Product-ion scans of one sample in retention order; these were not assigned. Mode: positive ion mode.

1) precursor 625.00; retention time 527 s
MZ: 511.2525,562.3040,211.1125,321.1833,562.8054,187.1125,509.2379,584.3167,563.3072,343.1325,512.2569,105.0710,282.2213,357.1674,281.1926,262.2175,201.0474,279.0943,584.8181,337.1161,540.2913,315.1958,269.1938,322.1873,328.3018,495.2969,250.2175,342.3159
I(rel): 100,99,60,59,54,33,26,24,24,24,23,18,16,16,14,14,14,13,13,13,12,12,12,11,11,11,11,10

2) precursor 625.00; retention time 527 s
MZ: 562.3040,511.2526,211.1123,321.1832,584.3163,562.8053,343.1320,509.2373,584.8187,187.1124,512.2568,563.3084,269.1923,337.1154,281.1906,105.0704,282.2203,322.1857,262.2172,357.1675,212.1160,585.3203,201.0466,279.0940,315.1967,328.3015,342.3163,225.1274
I(rel): 100,97,89,88,58,53,39,34,34,27,24,24,24,24,19,19,18,17,17,16,15,15,15,14,13,13,13,12

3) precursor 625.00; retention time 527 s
MZ: 321.1826,211.1122,584.3163,511.2525,562.3038,584.8179,343.1322,509.2371,269.1913,562.8054,337.1151,281.1915,585.3206,282.2209,322.1859,105.0699,262.2168,279.0940,337.1767,512.2576,187.1126,239.1432,201.0465,563.3091,212.1159,225.1277,342.3166,250.2169
I(rel): 100,97,97,73,67,59,48,43,42,34,30,23,22,21,20,20,20,20,18,18,18,18,18,17,16,16,14,14

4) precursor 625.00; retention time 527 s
MZ: 584.3168,211.1124,321.1830,269.1915,584.8192,511.2530,343.1319,509.2379,337.1770,562.3043,337.1158,585.3199,285.1853,239.1432,297.1851,282.2224,262.2171,313.1802,105.0701,281.1907,562.8057,201.0470,279.0941,270.1941,606.3300,322.1847,212.1158,250.2173
I(rel): 100,77,71,67,63,53,44,36,30,29,28,24,24,24,17,17,17,16,16,16,16,15,14,14,14,13,12,12

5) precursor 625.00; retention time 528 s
MZ: 269.1910,584.3170,584.8197,211.1123,321.1836,511.2535,337.1783,343.1320,285.1858,509.2385,313.1809,606.3307,239.1442,337.1156,270.1942,297.1857,585.3192,282.2216,262.2173,201.0476,105.0704,279.0952,606.8315,267.1759,342.3156,562.3035,281.1924,147.0814
I(rel): 100,92,58,56,55,52,47,41,35,34,27,27,26,25,22,21,20,18,17,15,15,15,15,14,14,14,13,13

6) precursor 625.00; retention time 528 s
MZ: 269.1907,584.3169,511.2521,337.1779,285.1855,606.3297,584.8185,343.1318,211.1121,321.1834,313.1802,509.2365,270.1952,239.1438,606.8311,297.1852,337.1152,282.2221,147.0805,262.2163,607.3337,267.1753,342.3159,585.3199,512.2554,201.0467,279.0937,105.0702
I(rel): 100,54,52,48,40,39,33,31,30,29,27,23,23,23,22,22,19,14,14,13,13,13,12,12,12,11,11,11

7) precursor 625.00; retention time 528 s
MZ: 269.1910,511.2524,606.3298,337.1779,285.1852,584.3165,606.8317,313.1798,343.1321,509.2377,297.1856,270.1952,211.1122,584.8189,239.1442,512.2568,321.1834,607.3334,282.2217,337.1160,267.1757,147.0806,262.2166,201.0474,279.0942,342.3156,105.0704,335.1636
I(rel): 100,71,56,46,41,34,33,30,28,24,23,22,20,20,18,17,16,16,16,15,14,14,13,12,12,12,10,9

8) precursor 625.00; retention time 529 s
MZ: 511.2520,269.1910,606.3294,337.1778,606.8315,285.1856,313.1800,509.2368,343.1320,512.2552,297.1849,270.1940,584.3153,607.3325,282.2214,211.1120,262.2173,342.3155,147.0809,201.0472,239.1438,328.2998,267.1751,337.1147,279.0940,105.0703,357.1667,495.2918
I(rel): 100,92,63,46,42,40,28,26,23,23,21,20,19,19,15,15,14,14,13,13,13,13,13,12,12,10,10,10

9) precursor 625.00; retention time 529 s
MZ: 511.2518,269.1908,606.3297,606.8314,512.2556,285.1859,337.1777,509.2374,313.1804,343.1324,282.2228,297.1856,607.3343,328.3005,342.3160,270.1937,262.2167,279.0943,357.1659,267.1764,211.1125,201.0472,147.0808,337.1152,529.3243,105.0700,340.3003,250.2169
I(rel): 100,51,46,27,25,24,24,22,16,14,13,12,12,12,12,11,10,8,8,8,8,8,8,8,8,7,7,7

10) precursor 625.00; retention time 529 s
MZ: 511.2523,606.3293,269.1914,512.2554,509.2373,606.8319,328.3003,337.1781,285.1855,282.2226,607.3348,343.1320,529.3265,342.3158,262.2172,313.1801,279.0939,357.1678,201.0477,495.2947,105.0706,297.1853,250.2182,268.2065,337.1156,340.3009,513.2602,119.0854
I(rel): 100,26,24,23,18,15,12,12,11,10,9,8,8,8,8,8,7,7,7,7,6,6,6,6,5,5,5,5

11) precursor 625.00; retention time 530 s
MZ: 511.2519,512.2559,509.2371,606.3296,328.3003,269.1916,529.3253,606.8307,262.2171,201.0470,282.2216,279.0947,337.1782,342.3157,513.2592,285.1858,250.2173,343.1327,84.9603,340.3008,357.1674,119.0861,105.0704,495.2914,268.2067,607.3351,313.1803
I(rel): 100,25,15,13,12,11,8,8,7,7,7,7,6,6,6,5,5,5,5,5,5,5,5,5,4,4,4

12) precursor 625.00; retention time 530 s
MZ: 511.2523,512.2557,509.2374,328.3007,262.2170,606.3295,279.0945,529.3260,282.2218,269.1931,342.3155,201.0473,250.2171,119.0864,84.9603,105.0704,340.3011,513.2574,327.1542,343.1332,349.2354,319.2255
I(rel): 100,24,13,12,7,7,6,6,6,6,6,6,5,5,5,4,4,4,4,4,4,4

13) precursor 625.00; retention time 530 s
MZ: 511.2518,512.2551,328.3007,509.2374,262.2173,279.0950,201.0466,282.2220,342.3159,250.2177,513.2612,529.3231,84.9600,327.1540,319.2244,211.1121,105.0704,119.0856
I(rel): 100,23,12,10,8,7,7,6,6,6,6,5,5,4,4,4,4,4

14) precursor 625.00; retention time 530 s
MZ: 511.2519,512.2563,328.3004,509.2368,262.2173,279.0948,250.2175,201.0464,282.2224,84.9603,342.3161,513.2592,105.0705,276.0970,529.3251,119.0863,269.1950,330.3152,211.1122,270.2231,291.1603,284.2384,319.2247,421.2587
I(rel): 100,25,12,9,9,8,7,7,7,7,6,5,5,5,4,4,4,4,4,4,4,4,4,4

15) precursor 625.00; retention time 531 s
MZ: 511.2521,512.2557,328.3013,509.2381,262.2172,279.0944,201.0472,282.2218,250.2171,342.3159,84.9603,276.0977,495.2949,421.2565,513.2582,270.2228,105.0701,330.3157,250.1599,319.2243,340.3005,284.2393,91.0552,95.0861,327.1568,507.2945,294.2209,211.1120
I(rel): 100,25,11,9,9,8,8,8,8,7,6,6,6,6,6,5,5,5,5,5,5,5,4,4,4,4,4,4

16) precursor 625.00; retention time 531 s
MZ: 511.2522,512.2556,262.2173,201.0468,279.0943,328.3013,509.2373,250.2172,342.3159,282.2214,84.9604,421.2574,276.0975,250.1593,401.2436,387.2711,361.2491,294.2220,284.2379,495.2957,330.3165,105.0703,270.2218,513.2574,269.1949,280.2069,119.0859,91.0552
I(rel): 100,24,11,10,10,9,9,9,8,7,7,7,7,6,5,5,5,5,5,5,5,5,5,5,5,5,5,5

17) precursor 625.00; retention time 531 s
MZ: 511.2523,512.2555,509.2384,262.2170,342.3167,201.0474,408.2360,250.2173,279.0941,282.2220,328.3008,387.2711,401.2422,250.1596,421.2555,361.2492,84.9598,513.2597,437.2129,276.0971,270.2219,294.2224,330.3163,495.2925,319.2256,221.1216,340.3009,274.2196
I(rel): 100,24,10,10,9,8,8,8,7,7,7,7,7,7,7,6,6,6,6,5,5,5,5,5,5,4,4,4

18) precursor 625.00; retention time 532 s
MZ: 511.2520,512.2546,408.2359,509.2368,437.2140,262.2170,387.2711,201.0467,279.0946,342.3157,250.2166,282.2221,328.3011,401.2424,250.1595,84.9598,361.2499,421.2561,513.2582,319.2256
I(rel): 100,24,11,9,9,8,8,7,7,6,6,6,6,5,5,5,5,5,5,4

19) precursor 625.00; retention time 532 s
MZ: 511.2521,512.2556,408.2371,437.2151,509.2380,262.2179,387.2706,201.0470,342.3167,279.0945,250.1593,250.2174,282.2228,328.3005,513.2597,84.9604,361.2495,401.2436
I(rel): 100,23,15,12,9,7,7,6,6,6,6,6,5,5,5,4,4,4

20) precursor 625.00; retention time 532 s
MZ: 511.2523,512.2559,437.2149,408.2363,509.2372,262.2172,342.3161,387.2728,201.0477,250.1597,279.0943,250.2175,513.2592,328.3002,333.1477,84.9604,409.2429,282.2213,291.1616,327.1567
I(rel): 100,25,18,16,9,7,6,6,6,5,5,5,5,5,5,5,4,4,4,4

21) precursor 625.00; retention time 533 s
MZ: 511.2518,512.2551,437.2149,408.2357,509.2370,333.1476,342.3160,262.2171,201.0465,279.0935,327.1555,250.1597,438.2179,409.2436,250.2168,513.2589,282.2218,84.9603,115.0542,328.3001,131.0857,387.2700
I(rel): 100,24,23,17,8,7,7,7,6,6,6,6,5,5,5,5,5,5,4,4,4,4

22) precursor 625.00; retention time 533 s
MZ: 511.2518,437.2145,512.2552,408.2360,333.1469,283.2638,327.1568,262.2171,342.3159,509.2365,201.0472,438.2193,279.0941,250.1596,250.2163,115.0542,282.2216,84.9602,513.2578,409.2440,328.3005,319.2256,91.0547,221.1204,131.0854
I(rel): 100,32,23,17,12,11,9,8,8,8,7,7,7,6,6,6,5,5,5,5,4,4,4,4,4

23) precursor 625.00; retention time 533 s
MZ: 511.2521,283.2636,437.2154,512.2554,333.1472,327.1564,408.2362,262.2167,279.0941,342.3159,201.0470,438.2182,402.3592,509.2382,84.9600,250.2171,115.0549,284.2658,246.1296,250.1606,367.1541,282.2227,91.0548,328.3021,319.2257,128.0624,276.0970,211.1123
I(rel): 100,41,37,24,14,14,13,9,9,9,8,8,8,8,7,7,7,7,7,7,6,6,6,6,5,5,5,5

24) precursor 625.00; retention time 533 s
MZ: 511.2519,283.2636,437.2139,512.2563,327.1574,402.3579,284.2668,333.1473,367.1534,246.1284,262.2176,342.3157,279.0939,201.0475,438.2176,408.2376,84.9603,115.0548,250.2169,250.1596,509.2396,495.2949,128.0622,282.2224,276.0977,465.2852,165.0709,513.2590
I(rel): 100,84,42,24,17,17,16,16,12,11,10,10,9,9,9,8,8,8,8,7,7,7,6,6,6,6,6,6

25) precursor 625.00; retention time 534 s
MZ: 283.2637,511.2521,437.2137,512.2557,402.3578,284.2663,327.1573,367.1530,246.1281,262.2175,333.1472,201.0470,299.1656,342.3162,279.0941,438.2170,84.9600,115.0547,276.0981,250.2166,465.2836,361.1369,282.2226,495.2920,165.0709,319.2256,250.1594,439.2290
I(rel): 100,89,37,22,21,18,18,14,14,10,9,9,9,9,8,8,7,7,7,6,6,6,6,6,6,6,6,6

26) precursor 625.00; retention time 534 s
MZ: 511.2522,283.2637,437.2107,512.2550,402.3574,284.2657,367.1527,299.1654,327.1571,246.1278,262.2169,279.0943,342.3158,201.0465,361.1356,250.2178,276.0973,333.1469,84.9595,250.1592,438.2146,306.2047,439.2283,282.2211,465.2849,513.2599,115.0546,330.3163
I(rel): 100,98,34,24,22,19,18,17,17,15,11,11,10,9,8,8,7,7,7,7,7,6,6,6,6,6,6,6

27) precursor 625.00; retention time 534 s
MZ: 511.2516,283.2634,437.2088,299.1654,512.2552,367.1528,402.3585,246.1279,284.2659,327.1566,262.2169,306.2057,201.0472,279.0937,361.1371,342.3156,250.2171,276.0974,439.2296,282.2214,84.9603,438.2081,495.2921,250.1597,319.2254,294.1864,165.0716,211.1123
I(rel): 100,79,31,29,25,21,17,17,14,12,11,11,10,10,10,9,8,7,7,7,7,6,6,6,6,6,6,6

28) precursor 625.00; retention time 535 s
MZ: 511.2520,283.2634,299.1651,437.2061,512.2559,367.1531,306.2053,246.1282,262.2173,402.3585,279.0945,342.3158,361.1366,201.0472,284.2656,327.1564,439.2298,431.2970,276.0980,300.1689,250.2170,84.9602,268.2066,282.2225,294.1845,319.2248,495.2939,211.1111
I(rel): 100,48,38,28,23,23,16,15,12,10,10,10,10,9,8,8,8,8,7,7,7,7,6,6,6,5,5,5

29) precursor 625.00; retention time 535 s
MZ: 511.2517,299.1653,283.2636,367.1529,437.2065,512.2552,306.2058,246.1285,262.2166,431.2978,342.3156,279.0947,201.0466,361.1362,439.2311,270.3160,250.2168,84.9603,300.1683,268.2067,282.2211,276.0980,597.2914,495.2942,319.2251,402.3584,327.0790,340.3009
I(rel): 100,45,26,25,24,24,19,14,12,11,11,11,10,10,9,9,8,7,7,7,7,7,7,6,6,6,6,6

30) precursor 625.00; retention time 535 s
MZ: 511.2520,299.1654,512.2563,367.1532,437.2074,306.2050,262.2175,431.2976,283.2633,270.3162,342.3167,279.0945,246.1278,327.0788,201.0469,439.2317,361.1361,597.2905,268.2057,250.2176,300.1693,84.9603,214.1231,282.2225,319.2256,330.3168,340.3004,276.0975
I(rel): 100,43,24,22,20,20,14,14,13,12,12,11,11,11,10,10,10,9,9,8,8,8,8,7,7,6,6,6

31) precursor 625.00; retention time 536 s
MZ: 511.2519,299.1652,512.2557,367.1537,306.2054,327.0782,437.2103,431.2982,342.3172,262.2167,279.0942,597.2894,270.3162,201.0470,439.2302,84.9604,268.2064,246.1287,250.2166,282.2220,214.1234,319.2249,361.1364,495.2897,344.3313,330.3157,299.2021,211.1121
I(rel): 100,37,24,22,21,18,15,14,13,13,13,12,12,12,11,10,9,9,9,9,8,8,8,7,7,7,7,7

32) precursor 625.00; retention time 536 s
MZ: 511.2520,299.1649,512.2554,327.0789,367.1533,306.2057,597.2912,262.2173,437.2120,337.1775,201.0471,342.3167,279.0935,431.2979,270.3161,250.2174,439.2312,344.3315,319.1663,282.2218,268.2059,84.9602,284.2376,211.1123,299.2013,214.1228,246.1293,361.1368
I(rel): 100,26,23,22,17,17,17,16,15,15,13,13,13,13,12,12,11,10,10,10,10,10,9,9,8,8,8,8

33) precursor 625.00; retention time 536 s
MZ: 511.2516,337.1777,512.2550,319.1666,597.2887,327.0789,437.2156,279.0941,262.2166,201.0465,367.1543,299.1640,306.2073,439.2314,342.3160,284.2382,250.2174,84.9604,299.1999,282.2226,270.3160,401.2437,441.2281,319.2248,268.2069,509.3060,330.3158,344.3322
I(rel): 100,36,24,23,23,20,18,17,17,16,14,14,13,13,13,13,13,12,12,12,12,11,10,10,10,10,10,9

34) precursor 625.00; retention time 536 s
MZ: 511.2520,337.1775,319.1670,597.2888,512.2559,439.2316,262.2171,284.2386,338.1813,299.1994,437.2147,441.2257,279.0941,327.0787,342.3167,201.0469,250.2170,211.1121,401.2419,433.3789,227.1077,84.9601,282.2225,509.3084,361.2491,268.2062,297.1868,330.3165
I(rel): 100,90,40,27,25,22,19,19,18,17,16,16,15,14,14,14,13,13,13,12,12,12,12,11,11,10,10,10

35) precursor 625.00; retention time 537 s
MZ: 337.1779,511.2523,319.1670,439.2309,338.1812,597.2893,512.2568,284.2375,441.2254,299.2009,285.1862,262.2168,189.0910,437.2152,279.0947,201.0475,433.3793,250.2173,227.1071,211.1123,342.3171,401.2426,84.9600,282.2221,319.2243,357.1489,210.0895,297.1853
I(rel): 100,51,30,20,19,17,12,11,11,11,10,10,10,9,9,9,9,8,8,8,7,7,6,6,6,6,6,6

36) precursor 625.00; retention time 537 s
MZ: 337.1778,511.2522,439.2308,338.1814,319.1667,285.1855,597.2892,189.0913,284.2373,299.2009,441.2263,512.2561,211.1117,227.1075,229.1234,437.2163,262.2173,279.0939,440.2342,201.0472,282.2220
I(rel): 100,25,21,20,18,11,10,10,7,7,7,6,6,6,5,5,5,5,5,4,4

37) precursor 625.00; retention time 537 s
MZ: 337.1776,439.2307,338.1815,511.2516,319.1673,285.1853,189.0910,597.2891,440.2337,299.2005,284.2377,229.1240,211.1121,441.2273
I(rel): 100,28,22,15,13,11,10,8,6,6,5,5,5,5

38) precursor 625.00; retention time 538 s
MZ: 337.1776,439.2302,338.1809,285.1852,511.2513,189.0910,319.1671,440.2337,597.2893,332.3312,229.1223,299.2010
I(rel): 100,35,21,11,11,9,8,7,7,6,5,4

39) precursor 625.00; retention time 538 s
MZ: 337.1778,439.2304,338.1816,332.3316,285.1855,189.0910,440.2346,511.2520,597.2889,240.2690,91.0546,319.1674,229.1238,281.1910,211.1119
I(rel): 100,48,21,14,11,11,10,8,8,6,6,5,5,5,4

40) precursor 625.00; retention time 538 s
MZ: 337.1779,439.2308,332.3318,338.1815,440.2344,240.2694,285.1855,91.0547,189.0911,597.2895,511.2524,333.3354,281.1914,229.1233,211.1116
I(rel): 100,64,29,21,14,12,11,10,10,9,7,6,6,5,4

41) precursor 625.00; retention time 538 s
MZ: 337.1774,439.2303,332.3314,338.1809,240.2688,440.2341,91.0544,597.2885,285.1850,333.3346,189.0911,511.2520,281.1910,233.1545,229.1240,211.1119,210.0881,441.2335,270.1862
I(rel): 100,91,47,20,20,20,16,11,11,11,10,8,8,5,5,4,4,4,4

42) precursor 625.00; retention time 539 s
MZ: 439.2300,337.1775,332.3314,240.2690,440.2340,91.0542,338.1811,597.2888,333.3344,285.1855,343.2247,511.2512,281.1912,189.0912,233.1544,270.1862,284.3322,210.0866,441.2336,201.0463,262.2171
I(rel): 100,76,53,22,22,17,15,13,13,9,8,8,8,7,5,5,5,5,4,4,4

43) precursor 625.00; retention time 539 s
MZ: 439.2304,337.1777,332.3316,440.2344,240.2690,91.0545,343.2247,597.2891,333.3354,284.3317,511.2523,338.1814,281.1911,270.1866,233.1547,285.1867,189.0911,265.1792,383.2041,210.0860,279.0943,262.2176,201.0466,327.1501,441.2343
I(rel): 100,48,47,21,19,16,14,14,11,10,9,9,6,6,6,5,5,5,5,5,5,5,4,4,4

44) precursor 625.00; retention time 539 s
MZ: 439.2307,332.3319,337.1782,440.2345,343.2249,240.2691,284.3317,597.2894,91.0545,383.2047,511.2526,333.3352,279.0945,271.0789,265.1801,233.1550,270.1864,281.1920,201.0468,210.0879,338.1818,262.2177,319.2255,441.2315,342.3163,598.2930,84.9600
I(rel): 100,36,29,22,20,14,14,14,13,12,10,8,7,6,6,6,6,6,5,5,5,5,5,5,4,4,4

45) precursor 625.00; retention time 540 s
MZ: 439.2305,343.2245,332.3321,383.2047,440.2343,284.3317,597.2902,337.1776,271.0796,511.2523,91.0546,240.2690,265.1801,342.3160,201.0472,279.0947,233.1550,262.2174,344.2293,210.0872,319.2249,333.3351,294.1857,270.1870,281.1927,84.9604,437.2172,357.1488
I(rel): 100,27,23,21,21,17,16,16,13,12,10,9,8,7,7,7,6,6,6,6,5,5,5,5,5,5,5,4

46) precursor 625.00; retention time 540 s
MZ: 439.2308,383.2047,343.2250,271.0799,440.2345,284.3315,597.2892,332.3321,511.2524,294.1864,342.3163,337.1780,91.0546,265.1785,262.2178,201.0471,279.0936,319.2252,233.1546,384.2085,210.0874,437.2171,529.2401,519.3464,240.2702,84.9600,344.2284,357.1476
I(rel): 100,36,28,21,21,18,15,14,12,11,9,8,8,7,7,7,7,7,6,6,6,6,6,5,5,5,5,5

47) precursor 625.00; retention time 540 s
MZ: 439.2303,383.2038,271.0792,343.2243,440.2338,294.1856,284.3312,597.2887,529.2417,511.2532,342.3156,279.0940,519.3482,384.2073,319.2249,98.9844,201.0470,332.3316,437.2158,357.1479,265.1790,262.2177,337.1768,91.0545,84.9604,233.1546,597.3607,289.1545
I(rel): 100,45,27,23,21,17,14,14,12,11,10,9,9,8,8,8,8,7,7,7,7,6,6,6,6,5,5,5

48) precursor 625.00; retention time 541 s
MZ: 439.2304,383.2043,271.0794,294.1856,440.2343,98.9844,529.2419,343.2250,289.1544,597.2890,284.3319,342.3152,519.3497,319.2250,511.2529,384.2081,262.2173,201.0470,279.0941,437.2166,357.1472,84.9604,340.3008,265.1793,282.2218,337.1774,295.1877,597.3614
I(rel): 100,47,27,22,22,20,17,16,13,11,11,10,10,10,10,9,8,8,8,8,7,6,6,6,5,5,5,5

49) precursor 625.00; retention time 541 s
MZ: 439.2303,98.9845,383.2040,289.1544,294.1854,271.0790,440.2341,529.2411,319.2249,80.9738,519.3485,342.3154,343.2247,279.0944,201.0465,384.2082,511.2523,597.2897,340.3003,262.2170,284.3313,437.2159,327.1559,357.1479,282.2229,233.1552,84.9603,530.2469
I(rel): 100,44,43,31,24,24,22,22,11,11,10,10,9,9,9,8,8,8,8,8,8,7,7,7,7,6,6,6

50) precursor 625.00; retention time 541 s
MZ: 439.2305,98.9845,289.1542,383.2043,529.2413,294.1862,440.2346,80.9740,271.0792,319.2246,201.0472,279.0952,519.3489,340.3008,342.3159,296.2951,262.2169,290.1578,327.1559,357.1473,597.2882,511.2536,282.2217,530.2460,437.2152,337.1794,297.1857,84.9600
I(rel): 100,77,59,30,25,23,22,18,17,11,9,9,9,9,8,8,8,7,7,7,7,6,6,6,6,6,6,6

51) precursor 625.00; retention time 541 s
MZ: 98.9844,439.2303,289.1541,80.9738,529.2417,440.2343,383.2045,294.1866,296.2951,290.1582,319.2249,271.0790,279.0935,201.0469,340.2994,357.1482,262.2166,342.3160,437.2154,315.1948,519.3472,282.2210,297.1852,327.1565,337.1771,511.2538,84.9597,211.1109
I(rel): 100,87,81,24,22,18,17,17,13,10,10,9,8,8,8,8,7,7,7,7,6,6,6,6,5,5,5,5

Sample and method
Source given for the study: cover crops
Material: root exudate
Method: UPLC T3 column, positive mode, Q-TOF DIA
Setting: hydroponic
Dataset: CoverCrop RootExudates LCMS/MS DIA
MassIVE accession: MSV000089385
